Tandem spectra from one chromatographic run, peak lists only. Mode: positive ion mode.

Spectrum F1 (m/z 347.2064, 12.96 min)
strong (>30%): 81.0692 93.0702 95.0860 105.0697 107.0850 109.1003 119.0858 121.0630 121.0997 133.1001 135.0819 145.1016 159.1175 185.1333 203.1074 241.1940 251.1806 269.1908 279.1722 297.1883
medium (5-30%): 131.0865 171.1167

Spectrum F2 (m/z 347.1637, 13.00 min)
strong (>30%): 81.0708 91.0542 93.0699 95.0850 105.0693 107.0861 119.0846 121.0639 121.1000 131.0839 133.1016 145.1025 171.1171 185.0945 187.1142 203.1038 209.1309 241.1962 251.1817 269.1897 279.1741
medium (5-30%): 185.1289

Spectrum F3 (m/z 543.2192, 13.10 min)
strong (>30%): 131.0498 307.0962
medium (5-30%): 95.0466 103.0519 132.0484 177.0534 203.0395 221.0478 307.2028 308.0959
weak (<5%): 85.0340 195.1143 204.0267 205.0533 225.1264 309.1240 328.3010 395.1994 421.1626 481.2079

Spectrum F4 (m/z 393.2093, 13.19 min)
strong (>30%): 376.2556
medium (5-30%): 95.0486 96.0517 119.0854 133.1006 175.1439 191.1419 192.1497 201.1248 202.1263 209.1560 219.1430 237.1508 255.1618 297.1679 298.1820 315.2367 377.2620 377.3957
weak (<5%): 173.1363 302.1959 315.1946

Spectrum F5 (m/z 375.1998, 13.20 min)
strong (>30%): 67.0543 83.0495 95.0491 201.1264
medium (5-30%): 84.0570 113.0981 119.0831 121.0990 133.0995 173.1313 177.1241 185.0910 191.1395 193.1597 203.1439 215.1501 219.1360 269.1851 292.2108 297.1795 315.1977 316.1974

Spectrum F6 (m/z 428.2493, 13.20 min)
strong (>30%): 95.0484 95.0834 113.0956 175.1475 191.1413 201.1263 219.1357 237.1509 297.1717 315.1962 375.2180
medium (5-30%): 119.0865 133.1043 173.1308 202.1283 231.1345 241.1890 255.1612 269.1869 298.1764 333.2062 376.2218

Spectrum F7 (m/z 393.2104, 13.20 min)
strong (>30%): 95.0491 191.1450 201.1264 219.1363 376.2588
medium (5-30%): 67.0521 83.0538 119.0869 133.1027 173.1309 175.1516 192.1498 202.1281 203.1429 209.1552 237.1501 247.1344 251.1624 255.1537 297.1695 315.1935 377.2611

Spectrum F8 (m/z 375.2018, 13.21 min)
strong (>30%): 83.0489 95.0506 201.1274 315.1955
medium (5-30%): 67.0542 113.0981 119.0841 121.1009 133.1062 173.1327 175.1442 191.1451 202.1263 203.1244 227.1033 241.1953 269.1914 270.2055 292.2026 302.1833 316.1980 333.2078

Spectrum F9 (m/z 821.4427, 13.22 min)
strong (>30%): 297.1729 375.2159 393.2279
medium (5-30%): 113.0961 175.1448 201.1270 231.1356 237.1467 298.1727 305.1986 309.1723 315.1914 316.2088 323.1835 333.2053 357.2108 358.2116 376.2197 394.2302
weak (<5%): 233.1568 310.1730 334.2094

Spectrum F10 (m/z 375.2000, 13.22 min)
strong (>30%): 83.0492 95.0493 201.1272 315.1945
medium (5-30%): 67.0538 95.0816 96.0525 113.0959 119.0849 121.0997 133.1042 135.0816 159.1156 173.1322 191.1406 202.1318 213.1291 287.1983 293.1877 297.1853 302.1883 316.1884

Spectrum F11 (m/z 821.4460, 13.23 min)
strong (>30%): 297.1776 375.2150 393.2262
medium (5-30%): 113.0965 175.1503 201.1273 205.1682 219.1398 231.1334 237.1496 255.1618 298.1722 309.1679 315.1865 316.1996 323.2016 333.2033 357.2078 376.2170 377.2147 394.2339 411.2727

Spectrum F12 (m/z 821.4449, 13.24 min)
strong (>30%): 297.1739 375.2163 393.2312
medium (5-30%): 113.0963 175.1484 201.1293 203.1402 255.1599 287.1998 309.1674 315.1904 323.1791 333.2032 357.2067 357.2552 376.2155 394.2272 411.2376
weak (<5%): 231.1280 231.1554 237.1528 316.1953

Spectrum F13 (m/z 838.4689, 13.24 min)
strong (>30%): 375.2180 393.2269 411.2375 428.2642
medium (5-30%): 175.1553 297.1779 309.1681 315.1965 333.2009 376.2158 394.2311 412.2365 429.2763
weak (<5%): 113.0967 281.1689 310.2445 316.1883 323.1856 333.3069 395.2299 395.2944 430.2810

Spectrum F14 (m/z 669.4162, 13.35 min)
strong (>30%): 253.1933 271.2052 299.2002 317.2108
medium (5-30%): 95.0855 109.1007 145.1006 173.1351 197.1307 254.1974 272.2101 300.2034 318.2166
weak (<5%): 125.0953 143.0866 155.0874 157.1020 169.0991 185.1334 255.2147 273.2204 301.2128

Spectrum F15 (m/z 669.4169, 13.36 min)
strong (>30%): 253.1940 271.2065 299.2018 317.2108
medium (5-30%): 109.1027 169.1065 173.1338 197.1335 254.1988 272.2098 300.2042 301.2137 318.2148
weak (<5%): 95.0845 143.0863 145.1020 157.0996 159.1181 185.1310 187.1499 273.2180 319.2460

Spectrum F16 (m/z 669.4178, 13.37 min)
strong (>30%): 253.1946 271.2067 299.2004 317.2100
medium (5-30%): 109.1014 145.1016 254.1941 272.2078 300.2010 318.2155
weak (<5%): 95.0844 157.1021 169.0985 185.1314 197.1349 301.2227 319.2327

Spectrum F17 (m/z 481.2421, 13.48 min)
strong (>30%): 163.0399 255.2149 301.2137
medium (5-30%): 81.0709 95.0864 107.0865 109.1002 121.1063 123.1197 133.1022 135.1168 145.1019 147.1149 149.1318 159.1163 161.1323 164.0426 171.1183 173.1287 185.1332 199.1506 245.1533

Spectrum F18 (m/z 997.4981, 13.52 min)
strong (>30%): 301.2168 481.2549 482.2608
medium (5-30%): 135.1209 163.0393 181.0482 255.2063 283.2034 302.2178 463.2387 483.2668 499.2599 500.3200
weak (<5%): 159.1248 246.1603 273.2221 301.3146 464.2621 481.4239 850.9161

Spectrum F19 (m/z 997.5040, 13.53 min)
strong (>30%): 301.2191 481.2603 482.2568
medium (5-30%): 149.0595 163.0401 164.0364 181.0438 231.1453 245.1588 255.2100 283.1969 302.2191 463.2556 463.3139 464.2542 481.3832 499.2715 499.3264
weak (<5%): 394.2764 483.2679

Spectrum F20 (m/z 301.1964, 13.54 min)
strong (>30%): 119.0850 161.0627 167.0330
medium (5-30%): 79.0531 81.0687 91.0540 93.0682 95.0834 105.0673 107.0863 109.1034 121.0996 131.0846 133.0664 133.0967 135.1157 145.1021 159.1173 171.1120 187.1469 213.1622 255.2077

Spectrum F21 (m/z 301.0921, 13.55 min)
strong (>30%): 161.0608 167.0344
medium (5-30%): 79.0574 81.0699 91.0560 93.0698 95.0860 105.0686 107.0859 109.0985 119.0844 133.1037 135.1160 162.0620 163.1445 168.0379 171.1194 187.1497 199.1530 227.1797 245.1557 255.2125

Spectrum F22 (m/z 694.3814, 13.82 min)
strong (>30%): 163.0601 261.2230 353.2729
medium (5-30%): 91.0356 109.0995 145.0481 149.1264 163.1439 179.1615 243.2236 262.2139 262.2746 263.2337 335.2734 354.2729
weak (<5%): 123.1180 134.1230 165.1290 165.1616 219.1733 325.1098 357.2307

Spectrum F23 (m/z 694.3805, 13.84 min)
strong (>30%): 261.2202 353.2681
medium (5-30%): 85.0293 109.0990 123.1109 145.0505 159.1201 163.0601 243.2098 262.2283 335.2596 354.2681
weak (<5%): 95.0892 163.1468 164.0634 187.1458 191.1391 244.2119 262.2934 299.1881 336.3273 480.2867

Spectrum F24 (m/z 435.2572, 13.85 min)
strong (>30%): 147.0443 165.0551 253.2141
medium (5-30%): 69.0682 81.0662 83.0864 95.0854 97.1009 109.0997 111.1146 121.1003 123.1199 135.1190 137.1286 148.0469 151.1099 151.1494 161.1330 217.1967 235.2021 236.2022 254.2330

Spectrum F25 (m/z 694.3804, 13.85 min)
strong (>30%): 163.0610 261.2223 353.2673
medium (5-30%): 81.0693 85.0257 91.0401 95.0849 109.1062 145.0538 163.1449 164.0595 243.2093 244.2215 262.2242 335.2576 354.2712 355.2707
weak (<5%): 133.1038 179.1468 205.1573 245.1621 497.3295

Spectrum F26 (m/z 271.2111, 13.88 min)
strong (>30%): 131.0494 167.0348
medium (5-30%): 91.0539 103.0519 105.0724 168.0465
weak (<5%): 132.0497 165.0577 253.0896

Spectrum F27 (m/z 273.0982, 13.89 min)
strong (>30%): 91.0553 131.0496 167.0341
medium (5-30%): 79.0533 92.0550 103.0526 104.0571 105.0695 125.0280 132.0512 165.0528 166.0521 168.0421 271.0933
weak (<5%): 81.0682 107.0520 111.0784 141.0514 145.0923 169.0482 170.0560 256.1359

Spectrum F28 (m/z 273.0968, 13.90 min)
strong (>30%): 91.0539 105.0702 167.0337
medium (5-30%): 92.0562 103.0540 131.0489 132.0522 165.0534 168.0351
weak (<5%): 104.0603 109.1083 133.0682 149.1260 153.0854 156.0425 169.0552 173.1026 177.0767 271.1110

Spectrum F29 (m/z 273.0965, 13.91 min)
strong (>30%): 91.0554 105.0701 167.0338
medium (5-30%): 79.0556 92.0555 103.0529 131.0479 132.0528 141.0536 153.0539 165.0552 168.0341 169.0454 271.0945
weak (<5%): 65.0388 107.0489 115.0539 119.0879 153.0890 157.1125 177.0495 255.1080

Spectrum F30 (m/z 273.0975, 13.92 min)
strong (>30%): 91.0537 105.0703
medium (5-30%): 65.0370 92.0562 103.0525 131.0512 132.0529 167.0336 168.0381 271.0949
weak (<5%): 106.0757 115.0532 133.0689 137.0606 165.0502 169.0467 177.0545

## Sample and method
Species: Eremophila micrantha
MS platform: micrOTOF-Q II
This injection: material: leaf extract; setting: eremean; phylogenetic clade: h
Study: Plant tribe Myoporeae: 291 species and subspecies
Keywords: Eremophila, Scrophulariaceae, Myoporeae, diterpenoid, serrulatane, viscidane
